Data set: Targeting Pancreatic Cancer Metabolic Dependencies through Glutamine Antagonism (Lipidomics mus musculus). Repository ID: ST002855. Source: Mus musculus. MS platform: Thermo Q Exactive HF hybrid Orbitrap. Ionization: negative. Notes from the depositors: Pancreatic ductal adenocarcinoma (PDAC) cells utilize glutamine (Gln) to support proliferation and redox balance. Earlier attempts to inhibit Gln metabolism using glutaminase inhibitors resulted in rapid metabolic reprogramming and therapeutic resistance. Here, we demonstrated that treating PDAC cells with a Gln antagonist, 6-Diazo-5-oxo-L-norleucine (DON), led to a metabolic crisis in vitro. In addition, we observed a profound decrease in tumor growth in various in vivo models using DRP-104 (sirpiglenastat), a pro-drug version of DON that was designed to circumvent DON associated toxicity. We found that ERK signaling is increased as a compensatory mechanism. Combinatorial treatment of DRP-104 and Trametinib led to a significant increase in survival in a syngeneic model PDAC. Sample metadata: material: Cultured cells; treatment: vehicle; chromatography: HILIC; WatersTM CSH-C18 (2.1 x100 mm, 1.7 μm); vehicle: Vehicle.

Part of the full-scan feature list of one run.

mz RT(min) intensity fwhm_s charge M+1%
398.2301 19.25 8.8e3 21 - -
441.2613 19.25 8.5e3 13 - -
381.2037 19.25 8.4e3 15 - -
388.2096 19.25 8.0e3 13 - -
358.1989 19.25 7.8e3 7 - -
410.2306 19.25 7.6e3 9 - -
460.2669 19.25 7.3e3 11 - -
474.2823 19.25 7.0e3 9 - -
388.2457 19.25 6.9e3 7 - -
412.2096 19.25 6.6e3 4 - -
367.2242 19.25 6.4e3 20 - -
382.2352 19.25 6.3e3 8 - -
371.2192 19.28 1.9e4 15 - -
371.1827 19.28 1.1e4 9 - -
400.2096 19.28 1.0e4 12 - -
432.2358 19.28 8.6e3 9 - -
457.2563 19.28 8.5e3 11 - -
356.2196 19.28 8.3e3 21 - -
428.2406 19.28 8.1e3 15 - -
444.2358 19.28 8.0e3 11 - -
368.2195 19.28 8.0e3 13 - -
385.1985 19.28 7.9e3 12 - -
458.2515 19.28 7.8e3 7 - -
416.2411 19.28 7.6e3 19 - -
430.2565 19.28 7.4e3 15 - -
395.2193 19.28 6.9e3 7 - -
386.1941 19.28 6.9e3 7 - -
404.2045 19.28 6.9e3 11 - -
424.2465 19.28 6.7e3 7 - -
370.1989 19.28 6.7e3 17 - -
432.9541 19.30 4.1e4 4 - -
414.9436 19.30 2.0e4 4 - -
418.9386 19.30 1.8e4 7 3 52
380.2576 19.30 1.3e4 7 - -
400.2459 19.30 9.8e3 15 - -
381.2610 19.30 8.4e3 7 - -
414.2252 19.30 7.8e3 9 - -
356.1834 19.30 7.3e3 11 - -
442.2565 19.30 6.4e3 15 - -
456.2722 19.30 6.4e3 7 - -
430.2201 19.30 6.2e3 7 - -
415.2457 19.32 1.3e4 12 - -
355.1880 19.32 1.3e4 12 - -
384.2147 19.32 9.2e3 25 - -
402.2252 19.32 7.9e3 13 - -
351.1931 19.32 6.9e3 16 - -
393.2613 19.32 6.6e3 11 - -
365.2185 19.34 5.0e4 7 - -
379.2343 19.34 4.9e4 7 - -
363.2031 19.34 4.7e4 7 - -
361.2239 19.34 4.6e4 7 - -
377.2187 19.34 4.4e4 7 - -
391.2345 19.34 4.2e4 7 - -
375.2031 19.34 3.9e4 7 - -
360.2034 19.34 3.8e4 7 - -
361.1875 19.34 3.7e4 5 - -
392.2298 19.34 3.7e4 7 - -
407.2292 19.34 3.6e4 5 - -
406.2453 19.34 3.6e4 5 - -
381.2499 19.34 3.5e4 7 - -
393.2501 19.34 3.5e4 7 - -
388.2348 19.34 3.5e4 7 - -
393.2138 19.34 3.3e4 5 - -
359.2083 19.34 3.3e4 7 - -
404.2296 19.34 3.3e4 5 - -
374.2190 19.34 3.3e4 9 - -
389.2189 19.34 3.2e4 5 - -
395.2292 19.34 3.2e4 7 - -
364.2347 19.34 3.1e4 7 - -
421.2452 19.34 3.1e4 7 - -
358.1878 19.34 3.1e4 7 - -
422.2404 19.34 3.0e4 7 - -
377.2550 19.34 3.0e4 7 - -
409.2449 19.34 3.0e4 7 - -
436.2558 19.34 3.0e4 7 - -
376.2346 19.34 3.0e4 7 - -
390.2142 19.34 2.9e4 9 - -
364.1983 19.34 2.9e4 5 - -
420.2246 19.34 2.9e4 5 - -
434.2402 19.34 2.8e4 5 - -
405.2137 19.34 2.8e4 5 - -
378.2502 19.34 2.8e4 7 - -
420.2610 19.34 2.8e4 5 - -
423.2608 19.34 2.8e4 7 - -
380.2295 19.34 2.8e4 7 - -
403.2344 19.34 2.8e4 5 1 27
432.2608 19.34 2.8e4 7 - -
419.2295 19.34 2.7e4 5 1 18
376.1984 19.34 2.7e4 8 - -
405.2500 19.34 2.7e4 7 - -
372.2033 19.34 2.7e4 7 - -
373.2238 19.34 2.7e4 7 - -
358.2241 19.34 2.7e4 12 - -
394.2450 19.34 2.7e4 7 - -
407.2656 19.34 2.6e4 7 - -
391.1981 19.34 2.6e4 5 - -
453.2714 19.34 2.6e4 5 - -
418.2455 19.34 2.6e4 9 - -
371.2081 19.34 2.6e4 5 1 31
356.2085 19.34 2.6e4 9 - -
